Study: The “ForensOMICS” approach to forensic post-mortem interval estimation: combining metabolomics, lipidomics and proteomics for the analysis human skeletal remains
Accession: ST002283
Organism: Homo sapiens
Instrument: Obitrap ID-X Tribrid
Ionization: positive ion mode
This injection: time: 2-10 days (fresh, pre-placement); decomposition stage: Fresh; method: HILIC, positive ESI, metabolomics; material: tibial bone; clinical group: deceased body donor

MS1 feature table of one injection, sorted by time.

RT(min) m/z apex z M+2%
0.05 708.5093 7.0e4 - -
0.06 492.3759 5.9e4 - -
0.12 173.4604 1.4e5 - -
0.12 626.0616 8.8e4 - -
0.12 655.4124 5.7e4 - -
0.12 379.2483 5.2e4 - -
0.16 836.5861 1.4e5 - -
0.16 722.5079 9.1e4 - -
0.16 519.0404 7.4e4 - -
0.16 888.1084 6.1e4 - -
0.16 600.4300 5.1e4 - -
0.16 820.5062 5.0e4 - -
0.16 580.9291 4.2e4 - -
0.30 598.4188 4.3e4 - -
0.31 173.4614 1.0e5 - -
0.40 519.0409 5.9e4 - -
0.40 469.7985 5.5e4 - -
0.42 173.4588 2.1e5 - -
0.56 578.7453 5.6e4 - -
0.58 326.3771 2.3e5 - -
0.58 577.3648 1.9e5 - -
0.58 902.1240 9.0e4 2 -
0.58 609.3853 8.1e4 - -
0.58 533.8405 7.2e4 - -
0.58 637.1124 5.9e4 - -
0.58 921.6882 5.7e4 - -
0.58 627.0999 5.5e4 - -
0.58 608.0959 5.4e4 - -
0.58 716.4345 4.9e4 - -
0.58 680.8041 4.9e4 - -
0.58 789.6101 4.6e4 - -
0.58 946.1507 4.2e4 - -
0.59 173.4613 2.2e5 - -
0.61 564.0701 5.8e4 - -
0.65 602.9422 6.0e4 - -
0.65 732.4589 5.5e4 - -
0.69 146.9798 2.3e5 - -
0.69 709.9448 1.5e5 - -
0.69 749.0359 1.5e5 - -
0.69 493.9834 1.4e5 - -
